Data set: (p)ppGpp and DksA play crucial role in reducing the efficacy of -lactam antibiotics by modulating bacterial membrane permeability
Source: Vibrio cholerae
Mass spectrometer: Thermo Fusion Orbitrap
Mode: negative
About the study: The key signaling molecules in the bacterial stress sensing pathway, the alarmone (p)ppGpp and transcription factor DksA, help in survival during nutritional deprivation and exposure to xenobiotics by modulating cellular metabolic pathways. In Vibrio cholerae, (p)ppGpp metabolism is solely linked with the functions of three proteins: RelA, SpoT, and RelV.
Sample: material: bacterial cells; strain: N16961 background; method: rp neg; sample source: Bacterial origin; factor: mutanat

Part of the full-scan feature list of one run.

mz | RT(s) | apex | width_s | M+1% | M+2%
143.935 | 72 | 1.3e4 | 87 | - | -
133.015 | 72 | 1.2e4 | 7 | - | -
99.926 | 72 | 1.2e4 | 142 | - | -
286.017 | 72 | 1.2e4 | 7 | - | -
365.989 | 72 | 1.0e4 | 7 | - | -
171.030 | 72 | 8.4e3 | 11 | - | -
162.893 | 72 | 7.3e3 | 74 | - | -
260.946 | 72 | 7.1e3 | 7 | - | -
179.007 | 72 | 7.0e3 | 7 | - | -
346.011 | 72 | 5.5e3 | 9 | - | -
289.886 | 72 | 3.6e3 | 19 | - | -
115.921 | 74 | 4.0e4 | 99 | - | -
242.028 | 74 | 2.1e4 | 11 | - | -
130.051 | 74 | 1.8e4 | 16 | - | -
112.017 | 74 | 1.5e4 | 7 | - | -
123.946 | 74 | 9.6e3 | 87 | - | -
273.966 | 74 | 9.3e3 | 9 | - | -
264.010 | 74 | 7.4e3 | 9 | - | -
284.062 | 74 | 6.5e3 | 9 | - | -
88.040 | 74 | 6.4e3 | 7 | - | -
146.931 | 74 | 4.7e3 | 161 | - | -
276.989 | 74 | 4.7e3 | 23 | - | -
174.002 | 76 | 3.4e4 | 9 | - | -
146.983 | 76 | 2.9e4 | 9 | - | -
204.993 | 76 | 1.6e4 | 7 | - | -
223.918 | 76 | 1.4e4 | 9 | - | -
283.929 | 76 | 1.3e4 | 9 | - | -
188.949 | 76 | 1.2e4 | 7 | - | -
218.982 | 76 | 1.2e4 | 9 | - | -
301.934 | 76 | 8.7e3 | 7 | - | -
391.900 | 76 | 8.5e3 | 58 | - | -
536.823 | 76 | 8.5e3 | 39 | - | -
127.040 | 76 | 5.6e3 | 28 | - | -
117.936 | 76 | 5.5e3 | 58 | - | -
274.859 | 76 | 4.8e3 | 69 | - | -
234.062 | 77 | 1.8e4 | 16 | - | -
328.059 | 77 | 1.5e4 | 14 | - | -
164.947 | 77 | 1.4e4 | 165 | - | -
91.014 | 77 | 1.3e4 | 55 | - | -
431.190 | 77 | 8.9e3 | 16 | - | -
311.852 | 77 | 4.3e3 | 42 | - | -
292.966 | 79 | 3.1e4 | 9 | - | -
216.031 | 79 | 2.8e4 | 9 | - | -
134.866 | 79 | 1.4e4 | 42 | - | -
114.019 | 79 | 1.3e4 | 12 | - | -
136.863 | 79 | 1.1e4 | 30 | - | -
90.994 | 79 | 1.1e4 | 50 | - | -
295.974 | 79 | 7.9e3 | 11 | - | -
259.019 | 79 | 7.8e3 | 9 | - | -
170.833 | 79 | 7.8e3 | 41 | - | -
301.152 | 79 | 5.4e3 | 9 | - | -
348.859 | 81 | 1.5e4 | 96 | - | -
325.089 | 81 | 1.3e4 | 11 | - | -
308.099 | 81 | 1.0e4 | 12 | - | -
700.078 | 81 | 8.6e3 | 21 | - | -
363.035 | 81 | 8.0e3 | 11 | - | -
159.879 | 81 | 7.7e3 | 46 | - | -
731.007 | 81 | 6.3e3 | 12 | - | -
205.065 | 81 | 6.1e3 | 9 | - | -
232.945 | 81 | 4.5e3 | 48 | - | -
197.890 | 83 | 1.6e4 | 28 | - | -
346.872 | 83 | 1.2e4 | 7 | - | -
221.950 | 83 | 1.1e4 | 7 | - | -
166.051 | 83 | 1.1e4 | 12 | - | -
286.946 | 83 | 1.0e4 | 7 | - | -
305.987 | 83 | 1.0e4 | 5 | - | -
141.868 | 83 | 9.1e3 | 85 | - | -
249.055 | 83 | 7.7e3 | 11 | - | -
153.900 | 83 | 6.1e3 | 19 | - | -
244.885 | 83 | 6.1e3 | 87 | - | -
199.887 | 83 | 4.3e3 | 50 | - | -
161.914 | 83 | 4.3e3 | 16 | - | -
141.056 | 83 | 3.8e3 | 44 | - | -
284.958 | 85 | 3.3e4 | 11 | - | -
286.861 | 85 | 2.6e4 | 9 | - | -
302.924 | 85 | 2.6e4 | 7 | - | -
269.956 | 85 | 2.5e4 | 7 | - | -
251.983 | 85 | 2.4e4 | 11 | - | -
258.000 | 85 | 2.4e4 | 7 | - | -
256.005 | 85 | 2.3e4 | 7 | - | -
267.955 | 85 | 2.1e4 | 7 | - | -
333.982 | 85 | 1.9e4 | 7 | - | -
283.999 | 85 | 1.8e4 | 9 | - | -
308.958 | 85 | 1.8e4 | 7 | - | -
352.906 | 85 | 1.8e4 | 7 | - | -
240.924 | 85 | 1.6e4 | 7 | - | -
181.980 | 85 | 1.6e4 | 7 | - | -
380.940 | 85 | 1.4e4 | 7 | - | -
264.900 | 85 | 1.2e4 | 7 | - | -
362.935 | 85 | 1.2e4 | 7 | - | -
271.951 | 85 | 1.1e4 | 7 | - | -
250.953 | 85 | 1.1e4 | 7 | - | -
274.929 | 85 | 1.1e4 | 7 | - | -
303.936 | 85 | 9.9e3 | 9 | - | -
337.943 | 85 | 9.6e3 | 7 | - | -
90.995 | 85 | 9.4e3 | 21 | - | -
247.898 | 85 | 9.4e3 | 7 | - | -
329.943 | 85 | 9.1e3 | 7 | - | -
274.917 | 85 | 9.1e3 | 7 | - | -
319.970 | 85 | 9.1e3 | 7 | - | -
